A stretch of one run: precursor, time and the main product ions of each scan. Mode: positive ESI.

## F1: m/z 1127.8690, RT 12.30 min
moz=575.567 rel_int=100, moz=576.568 rel_int=81, moz=363.010 rel_int=17, moz=227.007 rel_int=15, moz=431.016 rel_int=9, moz=244.005 rel_int=8, moz=432.023 rel_int=8, moz=1108.505 rel_int=7, moz=91.001 rel_int=6, moz=577.474 rel_int=6, moz=846.687 rel_int=6, moz=499.026 rel_int=6, moz=1058.148 rel_int=6, moz=198.032 rel_int=6, moz=380.013 rel_int=6, moz=313.212 rel_int=5, moz=460.268 rel_int=5, moz=575.674 rel_int=5, moz=681.005 rel_int=5, moz=577.575 rel_int=5, moz=575.748 rel_int=5, moz=448.013 rel_int=5

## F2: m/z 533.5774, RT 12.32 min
moz=533.577 rel_int=100, moz=531.348 rel_int=19, moz=531.536 rel_int=16, moz=226.953 rel_int=16, moz=531.385 rel_int=12, moz=284.293 rel_int=12, moz=265.963 rel_int=11, moz=254.286 rel_int=11, moz=282.312 rel_int=10, moz=530.531 rel_int=6, moz=158.963 rel_int=6, moz=496.818 rel_int=5, moz=497.781 rel_int=5, moz=305.161 rel_int=5, moz=214.903 rel_int=4, moz=172.170 rel_int=4, moz=242.868 rel_int=4, moz=284.327 rel_int=4, moz=356.135 rel_int=4, moz=310.331 rel_int=4, moz=343.749 rel_int=4, moz=386.369 rel_int=4

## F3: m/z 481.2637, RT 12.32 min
moz=481.260 rel_int=100, moz=441.297 rel_int=20, moz=442.302 rel_int=15, moz=226.958 rel_int=13, moz=254.294 rel_int=9, moz=479.238 rel_int=9, moz=478.527 rel_int=8, moz=479.491 rel_int=7, moz=479.350 rel_int=7, moz=146.068 rel_int=7, moz=396.156 rel_int=6, moz=464.521 rel_int=6, moz=177.109 rel_int=6, moz=461.882 rel_int=6, moz=243.939 rel_int=6, moz=62.908 rel_int=6, moz=413.145 rel_int=6, moz=417.156 rel_int=6, moz=478.209 rel_int=6, moz=213.005 rel_int=6, moz=311.008 rel_int=6, moz=419.305 rel_int=6

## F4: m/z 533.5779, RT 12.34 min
moz=533.576 rel_int=100, moz=226.951 rel_int=17, moz=531.528 rel_int=11, moz=254.278 rel_int=10, moz=284.292 rel_int=9, moz=531.355 rel_int=8, moz=530.524 rel_int=8, moz=530.319 rel_int=7, moz=471.799 rel_int=6, moz=265.963 rel_int=6, moz=282.314 rel_int=5, moz=362.931 rel_int=4, moz=430.916 rel_int=4, moz=453.787 rel_int=4, moz=122.097 rel_int=4, moz=285.305 rel_int=4, moz=401.935 rel_int=3, moz=363.166 rel_int=3, moz=129.987 rel_int=3, moz=318.713 rel_int=3, moz=340.357 rel_int=3, moz=305.153 rel_int=3

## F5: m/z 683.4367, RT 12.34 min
moz=683.431 rel_int=100, moz=226.952 rel_int=13, moz=679.576 rel_int=9, moz=583.868 rel_int=8, moz=681.638 rel_int=8, moz=498.897 rel_int=7, moz=613.337 rel_int=7, moz=663.452 rel_int=7, moz=466.538 rel_int=6, moz=681.395 rel_int=6, moz=340.186 rel_int=6, moz=431.917 rel_int=6, moz=466.688 rel_int=5, moz=463.868 rel_int=5, moz=614.607 rel_int=5, moz=679.526 rel_int=5, moz=462.373 rel_int=5, moz=265.090 rel_int=5, moz=385.153 rel_int=5, moz=680.619 rel_int=5, moz=311.924 rel_int=5, moz=440.291 rel_int=5

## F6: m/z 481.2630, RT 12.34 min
moz=481.259 rel_int=100, moz=441.297 rel_int=17, moz=442.297 rel_int=8, moz=464.513 rel_int=7, moz=478.569 rel_int=6, moz=261.122 rel_int=6, moz=353.368 rel_int=6, moz=411.726 rel_int=5, moz=478.533 rel_int=5, moz=226.216 rel_int=5, moz=129.992 rel_int=5, moz=254.281 rel_int=5, moz=240.266 rel_int=5, moz=328.779 rel_int=5, moz=150.127 rel_int=5, moz=259.123 rel_int=4, moz=436.491 rel_int=4, moz=134.072 rel_int=4, moz=227.223 rel_int=4, moz=255.292 rel_int=4, moz=437.248 rel_int=4, moz=438.189 rel_int=4

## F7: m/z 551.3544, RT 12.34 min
moz=551.352 rel_int=100, moz=481.256 rel_int=86, moz=508.537 rel_int=29, moz=265.962 rel_int=25, moz=509.555 rel_int=22, moz=464.520 rel_int=20, moz=492.546 rel_int=19, moz=270.318 rel_int=17, moz=130.992 rel_int=16, moz=109.063 rel_int=15, moz=156.076 rel_int=15, moz=299.347 rel_int=15, moz=482.264 rel_int=15, moz=271.896 rel_int=14, moz=503.245 rel_int=14, moz=130.137 rel_int=14, moz=230.928 rel_int=14, moz=520.606 rel_int=14, moz=161.096 rel_int=13, moz=199.064 rel_int=13, moz=282.278 rel_int=13, moz=502.882 rel_int=13

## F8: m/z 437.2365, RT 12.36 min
moz=437.235 rel_int=100, moz=371.156 rel_int=15, moz=173.077 rel_int=7, moz=434.284 rel_int=7, moz=194.085 rel_int=7, moz=435.206 rel_int=6, moz=300.965 rel_int=6, moz=346.799 rel_int=6, moz=227.950 rel_int=6, moz=369.218 rel_int=6, moz=389.261 rel_int=5, moz=351.101 rel_int=5, moz=435.252 rel_int=5

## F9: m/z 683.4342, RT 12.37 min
moz=683.432 rel_int=100, moz=130.158 rel_int=11, moz=679.611 rel_int=10, moz=150.132 rel_int=9, moz=291.310 rel_int=8, moz=681.555 rel_int=8, moz=659.447 rel_int=7, moz=199.097 rel_int=7, moz=527.353 rel_int=7, moz=327.978 rel_int=7, moz=311.939 rel_int=7, moz=680.433 rel_int=7, moz=309.136 rel_int=7, moz=217.129 rel_int=7, moz=439.232 rel_int=6, moz=598.404 rel_int=6, moz=680.573 rel_int=6, moz=459.225 rel_int=6, moz=499.233 rel_int=6, moz=526.298 rel_int=6, moz=281.045 rel_int=6, moz=520.574 rel_int=6

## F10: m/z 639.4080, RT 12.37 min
moz=639.403 rel_int=100, moz=575.428 rel_int=14, moz=569.303 rel_int=13, moz=636.435 rel_int=11, moz=226.953 rel_int=11, moz=534.590 rel_int=9, moz=439.136 rel_int=9, moz=159.966 rel_int=9, moz=401.931 rel_int=9, moz=283.263 rel_int=9, moz=287.135 rel_int=9, moz=635.906 rel_int=9, moz=270.981 rel_int=8, moz=636.157 rel_int=8, moz=243.125 rel_int=8, moz=470.924 rel_int=8, moz=302.984 rel_int=8, moz=436.317 rel_int=8, moz=463.770 rel_int=8, moz=554.400 rel_int=8, moz=637.372 rel_int=7, moz=177.085 rel_int=7

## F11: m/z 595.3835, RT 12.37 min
moz=595.379 rel_int=100, moz=525.281 rel_int=25, moz=593.353 rel_int=20, moz=592.634 rel_int=15, moz=548.274 rel_int=11, moz=112.108 rel_int=11, moz=270.267 rel_int=11, moz=437.240 rel_int=10, moz=226.941 rel_int=9, moz=539.331 rel_int=9, moz=255.280 rel_int=9, moz=317.180 rel_int=9, moz=466.529 rel_int=9, moz=510.559 rel_int=9, moz=158.961 rel_int=9, moz=376.203 rel_int=9, moz=592.489 rel_int=9, moz=282.315 rel_int=9, moz=287.161 rel_int=9, moz=458.943 rel_int=8, moz=199.058 rel_int=8, moz=256.267 rel_int=8

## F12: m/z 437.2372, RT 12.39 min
moz=437.234 rel_int=100, moz=371.160 rel_int=8, moz=434.285 rel_int=8, moz=374.271 rel_int=7, moz=144.104 rel_int=7, moz=373.136 rel_int=6, moz=209.081 rel_int=6, moz=265.965 rel_int=6, moz=98.982 rel_int=6, moz=242.288 rel_int=6, moz=267.154 rel_int=6, moz=371.208 rel_int=6, moz=435.456 rel_int=6, moz=375.269 rel_int=5, moz=400.253 rel_int=5, moz=162.991 rel_int=5, moz=149.012 rel_int=5, moz=273.058 rel_int=5

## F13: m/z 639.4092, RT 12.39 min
moz=639.403 rel_int=100, moz=466.530 rel_int=9, moz=439.139 rel_int=7, moz=571.314 rel_int=7, moz=503.310 rel_int=6, moz=569.319 rel_int=6, moz=287.147 rel_int=6, moz=279.156 rel_int=6, moz=495.137 rel_int=6, moz=637.226 rel_int=6, moz=284.291 rel_int=6, moz=298.232 rel_int=6, moz=520.574 rel_int=6, moz=636.583 rel_int=6, moz=637.497 rel_int=6, moz=637.655 rel_int=6, moz=403.181 rel_int=5, moz=506.359 rel_int=5, moz=457.311 rel_int=5, moz=463.289 rel_int=5, moz=570.323 rel_int=5, moz=255.229 rel_int=5

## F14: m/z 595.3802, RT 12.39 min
moz=595.381 rel_int=100, moz=226.264 rel_int=11, moz=592.638 rel_int=10, moz=593.508 rel_int=10, moz=284.291 rel_int=9, moz=303.046 rel_int=9, moz=540.597 rel_int=9, moz=593.326 rel_int=9, moz=254.278 rel_int=8, moz=553.505 rel_int=8, moz=560.569 rel_int=8, moz=243.122 rel_int=8, moz=275.144 rel_int=8, moz=526.282 rel_int=8, moz=402.873 rel_int=7, moz=553.444 rel_int=7, moz=188.066 rel_int=7, moz=469.237 rel_int=7, moz=538.581 rel_int=7, moz=592.536 rel_int=7, moz=592.837 rel_int=7, moz=593.437 rel_int=7

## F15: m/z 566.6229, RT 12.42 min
moz=510.553 rel_int=100, moz=226.951 rel_int=85, moz=362.925 rel_int=78, moz=430.911 rel_int=76, moz=282.316 rel_int=51, moz=294.939 rel_int=51, moz=158.966 rel_int=49, moz=566.617 rel_int=43, moz=160.965 rel_int=31, moz=338.386 rel_int=29, moz=464.537 rel_int=28, moz=227.957 rel_int=27, moz=352.370 rel_int=27, moz=462.476 rel_int=26, moz=285.305 rel_int=25, moz=564.641 rel_int=25, moz=255.286 rel_int=23, moz=520.579 rel_int=23, moz=563.226 rel_int=23, moz=122.090 rel_int=23, moz=243.091 rel_int=23, moz=458.931 rel_int=23

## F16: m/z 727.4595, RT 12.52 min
moz=727.456 rel_int=100, moz=226.950 rel_int=24, moz=685.433 rel_int=17, moz=657.369 rel_int=16, moz=725.610 rel_int=12, moz=686.454 rel_int=11, moz=252.892 rel_int=11, moz=362.932 rel_int=11, moz=430.919 rel_int=10, moz=590.840 rel_int=10, moz=680.694 rel_int=10, moz=692.438 rel_int=10, moz=256.963 rel_int=9, moz=725.776 rel_int=9, moz=130.977 rel_int=8, moz=660.824 rel_int=8, moz=724.994 rel_int=8, moz=725.401 rel_int=8, moz=120.004 rel_int=8, moz=596.883 rel_int=8, moz=642.338 rel_int=8, moz=166.016 rel_int=8

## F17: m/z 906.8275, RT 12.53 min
moz=226.952 rel_int=100, moz=702.865 rel_int=37, moz=430.914 rel_int=30, moz=362.928 rel_int=29, moz=770.850 rel_int=26, moz=634.872 rel_int=23, moz=498.896 rel_int=22, moz=566.890 rel_int=16, moz=294.941 rel_int=13, moz=904.563 rel_int=13, moz=906.831 rel_int=10, moz=903.581 rel_int=10, moz=575.268 rel_int=8, moz=158.963 rel_int=8, moz=559.221 rel_int=8, moz=341.014 rel_int=8, moz=432.923 rel_int=8, moz=838.842 rel_int=8, moz=466.520 rel_int=8, moz=904.833 rel_int=8, moz=494.565 rel_int=7, moz=661.286 rel_int=7

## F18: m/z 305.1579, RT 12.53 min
moz=305.157 rel_int=100, moz=303.106 rel_int=11, moz=60.963 rel_int=9, moz=167.047 rel_int=8, moz=80.113 rel_int=8, moz=243.005 rel_int=6, moz=236.984 rel_int=6, moz=280.130 rel_int=6, moz=303.162 rel_int=5

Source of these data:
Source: Cyanobacteria
Mass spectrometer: maXis
Preparation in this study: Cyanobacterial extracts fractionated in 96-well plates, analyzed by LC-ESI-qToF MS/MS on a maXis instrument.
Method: LC-ESI-qToF MS/MS, maXis
Project: Cyanobacteria
